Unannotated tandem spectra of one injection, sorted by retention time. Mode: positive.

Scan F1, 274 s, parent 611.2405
317.116 999
318.117 315
335.124 166
314.105 109
336.132 109
211.077 103
609.329 98
296.135 95
609.395 74
107.052 69
609.286 65
212.078 58
437.211 49
139.097 48
209.150 46
265.068 46
251.086 45
572.327 45
151.076 43
277.116 43
297.137 43
320.179 43
437.255 43
464.209 43
543.356 43
161.106 41
299.163 41
459.267 41

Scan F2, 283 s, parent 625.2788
622.029 999
623.031 368
540.005 168
558.014 74
477.994 70
475.992 58
415.971 55
393.971 50
541.010 50
351.958 48
455.989 46
331.959 44
413.972 31
191.072 28
457.986 28
125.991 27
352.940 27
529.202 26
309.956 25
457.178 20
477.004 20
267.945 19
274.927 19
276.073 19
137.077 19
391.979 18
559.020 18
209.949 17

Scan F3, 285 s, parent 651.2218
291.102 999
211.075 913
309.112 653
225.093 621
273.090 445
263.106 394
310.115 256
212.081 249
281.116 202
292.109 197
279.102 186
264.113 180
245.095 168
223.075 145
249.094 145
274.092 130
291.065 129
226.094 127
325.102 122
297.111 121
246.098 119
261.091 108
251.110 106
337.113 106
227.079 103
265.077 103
237.093 102
247.076 98

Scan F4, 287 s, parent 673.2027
673.204 999
211.076 187
291.093 166
310.118 163
292.110 155
655.407 121
671.357 118
333.117 107
349.112 107
189.116 104
327.129 104
471.078 104
209.127 102
471.181 99
137.061 96
425.258 96
670.346 96
156.987 94
491.165 94
187.112 91
340.114 91
264.112 88
307.112 88
323.204 88
443.276 88
226.096 86
411.135 86
429.119 86

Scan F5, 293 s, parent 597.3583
597.361 999
595.349 187
595.302 135
177.055 130
147.116 128
209.114 116
205.127 102
176.117 99
353.231 99
173.100 97
437.226 92
167.072 90
240.070 90
251.130 88
381.184 88
359.136 85
289.176 83
337.066 80
409.385 80
225.121 78
267.139 78
285.134 78
331.158 76
352.219 76
395.198 76
396.196 76
416.731 76
594.331 76

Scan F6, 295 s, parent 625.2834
622.029 999
623.032 376
540.006 206
541.010 68
393.970 63
455.989 63
290.931 58
558.017 56
477.989 54
475.997 54
353.956 42
571.248 34
331.955 33
457.979 31
394.969 31
415.966 30
289.942 30
559.013 28
329.954 26
395.965 25
621.912 23
274.932 21
296.933 20
247.929 20
413.979 20
352.950 19
602.020 19
623.372 19

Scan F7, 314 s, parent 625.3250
622.028 999
623.032 316
540.006 115
477.988 77
393.970 57
541.008 54
455.987 51
558.017 39
625.316 36
415.971 34
290.929 29
227.128 27
623.336 26
413.977 25
414.980 24
289.947 23
457.981 22
351.965 21
167.072 21
475.997 21
245.934 20
332.950 20
478.989 19
263.077 18
437.214 18
352.950 17
193.119 17
311.127 17

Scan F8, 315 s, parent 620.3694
540.006 999
477.993 546
558.016 357
393.972 296
455.987 267
331.953 247
475.991 206
541.009 173
413.976 169
227.130 158
351.961 129
289.946 125
415.973 117
269.936 102
311.950 93
352.950 89
397.223 88
373.964 84
309.956 77
353.958 76
371.972 76
290.929 72
457.984 70
391.981 69
349.969 68
270.985 67
605.264 67
204.975 65

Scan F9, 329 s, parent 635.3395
635.340 999
249.110 317
447.239 198
633.386 163
409.218 152
633.351 145
341.132 140
475.227 138
227.130 122
448.253 122
353.228 108
319.227 101
476.239 96
112.847 92
246.143 92
250.114 92
419.210 87
93.067 83
381.285 83
411.230 83
97.100 80
273.130 80
411.329 80
448.866 80
233.141 78
264.209 78
335.180 78
253.160 73

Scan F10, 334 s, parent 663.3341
663.334 999
437.213 403
249.111 400
475.226 263
227.131 205
477.240 183
661.395 162
184.071 147
661.317 133
337.271 123
476.193 116
271.157 106
153.093 104
108.088 101
347.139 97
438.217 97
320.215 92
392.278 92
188.122 89
228.126 89
417.227 89
459.676 89
147.115 87
263.113 87
464.767 87
363.175 84
86.100 82
229.154 82

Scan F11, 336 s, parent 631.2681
199.169 999
631.270 701
227.129 526
615.276 420
629.324 397
629.394 381
398.201 359
305.154 343
125.094 336
170.108 336
187.113 336
265.150 336
363.182 336
400.162 336
241.164 328
229.115 320
315.362 320
531.263 320
133.064 313
424.261 313
387.940 305
451.329 305
95.088 290
313.251 290
267.162 282
401.171 282
211.077 275
226.089 275

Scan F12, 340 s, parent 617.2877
617.286 999
415.224 73
227.129 57
540.000 43
299.159 37
411.224 35
477.989 32
121.104 28
121.063 28
243.141 28
245.140 28
267.153 27
300.164 27
413.169 27
509.216 27
251.114 26
439.018 26
615.275 26
111.046 25
448.689 25
560.294 25
123.106 25
176.079 25
189.098 25
219.104 25
291.130 25
377.235 25
429.266 25

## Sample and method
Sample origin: Homo sapiens
Instrument: maXis
Study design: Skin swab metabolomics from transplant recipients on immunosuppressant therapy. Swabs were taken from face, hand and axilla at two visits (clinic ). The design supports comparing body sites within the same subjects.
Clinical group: transplant recipients, chronic illness
Method: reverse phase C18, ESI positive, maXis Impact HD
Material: hand skin swab
Time: clinic visit
Treatment: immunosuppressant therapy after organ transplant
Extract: methanol 100%
Side: Right
Project: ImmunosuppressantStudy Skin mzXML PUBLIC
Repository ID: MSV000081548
